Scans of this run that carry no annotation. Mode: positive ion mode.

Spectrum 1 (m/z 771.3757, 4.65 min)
M/Z: 397.1746, 415.1864, 398.1786, 768.5250, 416.1920, 399.1732, 399.2493, 401.2573, 438.1928, 187.0864
INTENSITY: 100, 27, 24, 8, 7, 7, 3, 3, 3, 2

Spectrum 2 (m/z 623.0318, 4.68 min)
M/Z: 623.0320, 540.0038, 477.9862, 558.0151, 475.9909, 393.9631, 455.9829, 413.9707, 415.9668, 541.0068
INTENSITY: 100, 100, 38, 32, 20, 18, 17, 13, 12, 12

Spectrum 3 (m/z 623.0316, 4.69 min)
M/Z: 623.0310, 540.0036, 477.9848, 558.0143, 393.9631, 475.9894, 455.9821, 415.9651, 413.9711, 331.9430
INTENSITY: 100, 97, 36, 30, 20, 19, 18, 12, 12, 11

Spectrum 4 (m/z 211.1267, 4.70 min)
M/Z: 154.0507, 211.1266, 138.1035, 70.0323, 98.0305, 183.1281, 114.0640, 86.0648, 194.1080, 153.0430
INTENSITY: 100, 66, 64, 52, 45, 36, 27, 14, 14, 12

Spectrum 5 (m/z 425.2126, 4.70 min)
M/Z: 280.1311, 266.1149, 130.9764, 148.9883, 185.0508, 213.0490, 267.1172, 167.0019, 281.1365, 167.0399
INTENSITY: 100, 74, 62, 59, 35, 31, 20, 18, 17, 17

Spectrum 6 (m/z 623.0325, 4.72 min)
M/Z: 623.0313, 540.0038, 477.9854, 558.0151, 393.9641, 475.9907, 455.9829, 413.9715, 415.9666, 331.9441
INTENSITY: 100, 96, 34, 27, 19, 18, 17, 14, 11, 10

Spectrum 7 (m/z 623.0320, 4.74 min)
M/Z: 623.0317, 540.0041, 477.9846, 558.0150, 475.9899, 393.9639, 455.9832, 415.9679, 413.9712, 331.9436
INTENSITY: 100, 94, 35, 33, 21, 21, 20, 14, 14, 11

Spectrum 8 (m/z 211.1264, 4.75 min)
M/Z: 154.0504, 98.0309, 211.1252, 138.1030, 70.0315, 183.1293, 86.0654, 114.0647, 153.0449, 209.1374
INTENSITY: 100, 83, 69, 68, 46, 41, 31, 28, 11, 10

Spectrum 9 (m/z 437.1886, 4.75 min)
M/Z: 437.1875, 435.2670, 312.2399, 303.1094, 210.1685, 397.1700, 435.3103, 229.1380, 304.1104, 266.2365
INTENSITY: 100, 17, 11, 11, 8, 7, 7, 6, 6, 5

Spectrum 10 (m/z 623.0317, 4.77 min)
M/Z: 623.0313, 540.0039, 477.9853, 558.0140, 393.9638, 475.9890, 455.9827, 413.9699, 415.9645, 331.9435
INTENSITY: 100, 96, 33, 30, 20, 19, 17, 12, 11, 9

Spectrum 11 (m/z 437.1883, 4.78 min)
M/Z: 437.1869, 435.2652, 303.1067, 397.1721, 140.0153, 130.9772, 171.0412, 169.0035, 183.1278, 129.0777
INTENSITY: 100, 20, 9, 8, 6, 6, 5, 5, 5, 5

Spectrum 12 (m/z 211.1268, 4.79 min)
M/Z: 98.0305, 138.1038, 211.1253, 154.0508, 70.0313, 183.1299, 86.0644, 114.0652, 153.0444, 155.1324
INTENSITY: 100, 80, 79, 63, 50, 42, 26, 26, 16, 12

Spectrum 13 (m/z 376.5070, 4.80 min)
M/Z: 255.2177, 374.3178, 256.2208, 358.1870, 223.0338, 130.9766, 343.1646, 319.1321, 148.9876, 359.1901
INTENSITY: 100, 13, 12, 11, 8, 5, 5, 4, 4, 3

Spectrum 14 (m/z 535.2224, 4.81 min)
M/Z: 461.1831, 462.1910, 479.1944, 443.1733, 533.3768, 280.1292, 367.1397, 405.1536, 463.1834, 480.1941
INTENSITY: 100, 30, 24, 23, 22, 21, 18, 15, 15, 14

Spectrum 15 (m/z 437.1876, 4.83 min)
M/Z: 280.1313, 437.1890, 185.0511, 213.0488, 281.1352, 308.1271, 435.2664, 212.0637, 262.1202, 195.0352
INTENSITY: 100, 32, 16, 15, 12, 9, 8, 7, 5, 4

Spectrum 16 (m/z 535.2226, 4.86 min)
M/Z: 461.1837, 462.1859, 443.1712, 479.1935, 405.1538, 423.1686, 533.3782, 280.1314, 480.1983, 532.3644
INTENSITY: 100, 41, 31, 29, 21, 20, 19, 15, 12, 11

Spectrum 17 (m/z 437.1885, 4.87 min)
M/Z: 437.1893, 280.1319, 185.0508, 213.0491, 303.1089, 435.2700, 308.1268, 281.1340, 397.1764, 230.0529
INTENSITY: 100, 97, 20, 15, 13, 13, 13, 11, 10, 6

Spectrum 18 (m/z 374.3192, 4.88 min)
M/Z: 255.2177, 256.2208, 358.1891, 130.9771, 343.1637, 257.2249, 374.3165, 319.1251, 223.0329, 167.0005
INTENSITY: 100, 23, 10, 6, 5, 4, 4, 3, 3, 3

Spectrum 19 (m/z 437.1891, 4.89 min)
M/Z: 437.1871, 303.1079, 280.1289, 435.2672, 171.0391, 435.2097, 211.1270, 235.1158, 140.0449, 255.2209
INTENSITY: 100, 19, 16, 6, 6, 4, 4, 4, 4, 4

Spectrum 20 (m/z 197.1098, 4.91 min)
M/Z: 154.0511, 98.0302, 197.1088, 124.0867, 169.1118, 70.0317, 153.0424, 72.0470, 141.1148, 100.0467
INTENSITY: 100, 70, 55, 51, 36, 34, 33, 21, 18, 16

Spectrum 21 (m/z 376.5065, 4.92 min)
M/Z: 154.9883, 255.2174, 358.1870, 98.9543, 223.0311, 130.9763, 148.9900, 211.0600, 167.0012, 109.0721
INTENSITY: 100, 55, 38, 32, 23, 22, 16, 15, 13, 12

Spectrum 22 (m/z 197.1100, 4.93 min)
M/Z: 154.0514, 124.0861, 98.0306, 70.0313, 197.1098, 72.0473, 153.0421, 169.1118, 141.1133, 155.0588
INTENSITY: 100, 51, 49, 43, 34, 27, 26, 24, 12, 12

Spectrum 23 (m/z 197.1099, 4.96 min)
M/Z: 154.0510, 98.0306, 124.0856, 197.1096, 169.1134, 70.0322, 100.0473, 153.0428, 141.1151, 195.0939
INTENSITY: 100, 61, 60, 56, 40, 29, 18, 15, 14, 14

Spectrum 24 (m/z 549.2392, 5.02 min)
M/Z: 475.2011, 547.3608, 457.1889, 419.1715, 476.2010, 493.2107, 437.1852, 547.2216, 477.2025, 148.9886
INTENSITY: 100, 47, 42, 34, 32, 26, 17, 16, 12, 10

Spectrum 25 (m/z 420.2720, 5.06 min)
M/Z: 179.0169, 130.9758, 148.9893, 196.0436, 167.0014, 119.9841, 344.2158, 312.2490, 299.2476, 98.9458
INTENSITY: 100, 73, 35, 23, 15, 14, 13, 11, 10, 9

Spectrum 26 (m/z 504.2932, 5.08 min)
M/Z: 283.2495, 284.2540, 504.2944, 501.3195, 502.3164, 102.0622, 501.2828, 136.0506, 502.3578, 313.2670
INTENSITY: 100, 26, 23, 11, 8, 7, 7, 7, 7, 6

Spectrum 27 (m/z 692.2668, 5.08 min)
M/Z: 283.2510, 523.4695, 476.2319, 284.2546, 600.2230, 494.2442, 618.2296, 524.4741, 692.2683, 601.2177
INTENSITY: 100, 77, 34, 28, 26, 24, 17, 13, 9, 9

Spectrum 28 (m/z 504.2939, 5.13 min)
M/Z: 283.2518, 504.2942, 284.2502, 501.3202, 102.0623, 150.9834, 167.0017, 120.0525
INTENSITY: 100, 33, 14, 10, 9, 6, 5, 5

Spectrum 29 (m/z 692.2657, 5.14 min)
M/Z: 523.4708, 283.2528, 524.4727, 476.2349, 600.2165, 284.2513, 299.2467, 618.2313, 477.2317, 494.2362
INTENSITY: 100, 55, 30, 23, 14, 12, 12, 11, 10, 8

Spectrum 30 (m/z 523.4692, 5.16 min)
M/Z: 184.0528, 523.4696, 521.3080, 521.3395, 104.0786, 194.9853, 97.0694, 109.0720, 311.2096, 130.9763
INTENSITY: 100, 20, 17, 17, 12, 7, 7, 6, 6, 5

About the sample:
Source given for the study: Skin microbe isolates
Mass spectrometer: impact HD
Material: culture extract of skin isolate
Extract: SPE HLB, 100% MeOH elution
Setting: human skin isolate
Medium: TSB
Study: Human Skin Microbiome Isolates
